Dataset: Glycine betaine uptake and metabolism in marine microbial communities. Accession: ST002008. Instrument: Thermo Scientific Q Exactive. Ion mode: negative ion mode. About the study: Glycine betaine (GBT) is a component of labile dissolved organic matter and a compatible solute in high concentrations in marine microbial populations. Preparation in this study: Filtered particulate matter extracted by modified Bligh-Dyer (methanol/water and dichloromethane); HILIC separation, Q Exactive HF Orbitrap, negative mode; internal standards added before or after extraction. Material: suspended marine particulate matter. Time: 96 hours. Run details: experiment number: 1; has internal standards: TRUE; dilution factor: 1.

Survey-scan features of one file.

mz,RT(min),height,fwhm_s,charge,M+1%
214.0801,7.56,1.8e5,13,-,-
115.0390,7.56,1.2e5,18,-,-
226.8993,7.57,2.5e5,10,-,-
114.0185,7.57,1.4e5,5,-,-
228.0077,7.59,1.8e5,25,-,-
140.9646,7.59,1.1e5,9,-,-
233.9133,7.61,1.1e5,8,-,-
228.8973,7.62,2.3e5,16,-,-
126.9971,7.62,1.4e5,5,-,-
237.9093,7.62,1.3e5,8,-,-
181.8416,7.65,2.8e5,34,-,-
239.9185,7.65,2.1e5,14,-,-
237.9207,7.65,1.2e5,10,-,-
92.0494,7.65,1.2e5,14,-,-
213.0732,7.68,1.9e5,7,-,-
299.6853,7.70,3.7e5,57,-,-
222.7646,7.70,3.2e5,32,-,-
179.8436,7.71,2.7e5,34,-,-
159.0669,7.71,1.3e5,11,-,-
262.7387,7.73,5.7e5,12,-,-
308.8115,7.73,1.6e5,5,-,-
264.7368,7.74,6.0e5,10,-,-
114.9351,7.74,3.9e5,49,-,-
266.7346,7.74,2.5e5,9,-,-
235.9114,7.74,2.4e5,15,-,-
284.7333,7.74,1.4e5,8,-,-
176.8490,7.74,1.2e5,11,-,-
227.2014,7.74,9.2e4,9,-,-
260.7407,7.76,1.7e5,13,-,-
221.8955,7.77,3.6e5,16,-,-
368.6479,7.77,3.4e5,14,-,-
224.7626,7.77,2.5e5,25,-,-
61.9981,7.77,1.8e5,36,-,-
193.0501,7.77,1.7e5,5,-,-
228.0696,7.77,9.2e4,5,-,-
370.6474,7.79,2.1e5,14,-,-
218.8957,7.79,1.3e5,12,-,-
61.0271,7.80,3.2e5,58,-,-
111.0553,7.80,2.3e5,14,-,-
107.0240,7.80,1.9e5,12,-,-
80.9097,7.82,3.5e5,11,-,-
284.1337,7.82,2.4e5,19,-,-
130.0863,7.82,2.4e5,20,-,-
369.6465,7.82,1.4e5,12,-,-
298.6867,7.83,3.3e5,4,-,-
296.6884,7.83,3.0e5,10,-,-
300.6841,7.83,2.0e5,5,-,-
63.9995,7.85,1.8e5,12,-,-
158.8442,7.86,5.0e5,14,-,-
162.8402,7.86,3.8e5,15,-,-
223.8934,7.86,2.2e5,15,-,-
364.6487,7.86,2.1e5,21,-,-
87.0076,7.86,1.4e5,9,-,-
365.6498,7.88,1.7e5,23,-,-
60.9733,7.88,1.7e5,5,-,-
362.6507,7.88,1.6e5,20,-,-
219.8976,7.88,1.6e5,16,-,-
392.8197,7.89,3.1e5,29,-,-
390.8216,7.89,2.3e5,22,-,-
367.6482,7.89,1.7e5,15,-,-
338.8495,7.90,3.4e5,11,-,-
366.6482,7.90,2.5e5,17,-,-
260.9214,7.90,2.4e5,9,-,-
228.0041,7.90,2.2e5,22,-,-
372.6474,7.90,1.4e5,13,-,-
115.0390,7.90,1.1e5,4,-,-
340.8475,7.92,5.6e5,12,-,-
96.9105,7.92,2.3e5,23,-,-
94.9126,7.92,2.3e5,18,-,-
134.0351,7.92,2.2e5,12,-,-
76.9688,7.92,1.7e5,70,-,-
176.8490,7.92,1.3e5,9,-,-
114.0186,7.92,1.2e5,11,-,-
308.6763,7.92,1.2e5,18,-,-
342.8453,7.94,3.4e5,11,-,-
167.8508,7.94,3.2e5,60,-,-
60.9668,7.94,2.9e5,14,-,-
258.9233,7.94,2.2e5,9,-,-
169.8489,7.95,5.7e5,56,-,-
281.9380,7.95,2.4e5,14,-,-
60.8696,7.96,5.9e5,7,-,-
220.7666,7.96,1.7e5,31,-,-
116.0705,7.96,1.3e5,15,-,-
301.6737,7.96,1.1e5,9,-,-
61.0170,7.98,2.9e5,8,-,-
228.0009,7.99,2.2e5,10,-,-
283.9359,8.01,4.9e5,15,-,-
139.0156,8.01,3.6e5,13,-,-
204.0092,8.02,6.6e5,15,-,-
285.9339,8.02,2.3e5,14,-,-
208.0612,8.02,1.5e5,29,-,-
60.9799,8.04,2.2e5,9,-,-
61.0034,8.04,2.0e5,11,-,-
178.0715,8.04,1.3e5,12,-,-
195.9974,8.04,8.5e4,6,-,-
87.0075,8.04,8.4e4,12,-,-
80.9096,8.08,2.3e5,6,-,-
267.0737,8.08,1.3e5,14,-,-
63.9994,8.10,1.4e5,20,-,-
61.9979,8.11,2.5e5,7,-,-
141.0004,8.11,1.2e5,17,-,-
89.0232,8.11,1.1e5,20,-,-
146.0237,8.13,1.2e5,17,-,-
218.8958,8.13,1.1e5,11,-,-
298.6863,8.13,8.7e4,4,-,-
301.8888,8.14,2.0e5,15,-,-
303.8868,8.14,1.7e5,14,-,-
65.0133,8.16,2.6e5,27,-,-
68.0130,8.16,2.3e5,14,-,-
122.0349,8.16,1.6e5,8,-,-
159.0668,8.16,1.2e5,7,-,-
171.8470,8.17,1.9e5,53,-,-
131.0352,8.19,1.8e5,11,-,-
130.0400,8.20,2.0e5,11,-,-
99.0188,8.20,1.2e5,9,-,-
227.2016,8.20,8.3e4,9,-,-
124.0506,8.22,1.1e5,10,-,-
118.9102,8.23,1.3e5,10,-,-
228.0039,8.25,1.8e5,7,-,-
300.6847,8.25,1.1e5,12,-,-
111.0552,8.26,1.8e5,27,-,-
131.0833,8.26,1.7e5,16,-,-
129.0912,8.28,1.0e5,18,-,-
95.0239,8.28,9.4e4,7,-,-
76.9902,8.31,8.2e4,7,-,-
184.0068,8.33,1.6e5,19,-,-
162.0665,8.33,1.2e5,18,-,-
302.6827,8.36,2.3e5,27,-,-
186.0780,8.36,1.4e5,21,-,-
144.0559,8.36,1.0e5,7,-,-
171.1383,8.37,1.7e5,21,-,-
307.6775,8.37,1.7e5,59,-,-
120.0556,8.39,3.7e5,22,-,-
306.6781,8.39,2.5e5,29,-,-
228.0009,8.39,2.2e5,30,-,-
151.0618,8.39,1.5e5,19,-,-
147.0667,8.39,1.2e5,8,-,-
141.0005,8.39,7.3e4,10,-,-
121.0508,8.41,2.7e5,28,-,-
124.0505,8.41,9.9e4,10,-,-
304.6804,8.42,3.7e5,17,-,-
301.8889,8.42,1.9e5,6,-,-
138.0187,8.42,1.8e5,15,-,-
303.8869,8.42,1.2e5,9,-,-
163.8957,8.44,1.5e5,22,-,-
61.0047,8.45,2.5e5,10,-,-
60.9785,8.45,2.0e5,20,-,-
114.9351,8.47,3.1e5,13,-,-
140.9646,8.47,2.1e5,22,-,-
103.9978,8.47,1.6e5,70,-,-
156.9422,8.48,1.0e5,20,-,-
214.0802,8.50,1.8e5,29,-,-
60.7634,8.50,1.1e5,11,-,-
60.9669,8.51,2.3e5,10,-,-
61.9983,8.51,1.8e5,9,-,-
162.9592,8.51,1.2e5,10,-,-
138.0662,8.51,9.4e4,6,-,-
116.9275,8.53,4.6e5,33,-,-
136.0394,8.53,2.7e5,12,-,-
80.0105,8.55,1.9e5,17,-,-
114.0186,8.55,1.0e5,4,-,-
74.9926,8.56,5.9e5,62,-,-
228.9318,8.58,1.2e5,6,-,-
122.9665,8.58,9.9e4,12,-,-
242.0782,8.58,9.8e4,8,-,-
171.0668,8.59,3.5e5,19,-,-
131.0353,8.59,3.3e5,21,-,-
61.0270,8.59,3.3e5,20,-,-
134.0350,8.59,2.6e5,30,-,-
180.9574,8.59,1.7e5,19,-,-
165.8937,8.59,1.6e5,19,-,-
110.0348,8.59,1.3e5,5,-,-
90.9702,8.61,3.9e5,47,-,-
76.9902,8.61,9.0e4,11,-,-
257.7336,8.63,2.3e5,5,-,-
146.0238,8.63,1.0e5,9,-,-
259.7315,8.64,1.9e5,5,-,-
164.0345,8.64,1.8e5,50,-,-
178.8146,8.64,1.3e5,12,-,-
177.0773,8.64,1.1e5,8,-,-
115.0390,8.64,1.1e5,7,-,-
346.8722,8.66,2.3e5,12,-,-
96.0079,8.66,1.4e5,8,-,-
211.7858,8.66,1.4e5,5,-,-
125.8989,8.66,1.3e5,16,-,-
123.9009,8.67,4.2e5,10,-,-
134.8639,8.67,2.5e5,5,-,-
114.9352,8.67,2.4e5,63,-,-
61.0071,8.67,1.5e5,16,-,-
114.0185,8.67,1.4e5,15,-,-
348.8697,8.67,1.3e5,9,-,-
60.9566,8.69,3.2e5,56,-,-
139.0156,8.69,2.9e5,26,-,-
213.7836,8.69,2.1e5,6,-,-
215.7814,8.69,1.7e5,9,-,-
102.0549,8.69,1.1e5,8,-,-
148.0507,8.71,4.6e5,4,-,-
68.0130,8.71,4.5e5,10,-,-
123.0553,8.71,4.1e5,5,-,-
82.0286,8.71,4.0e5,11,-,-
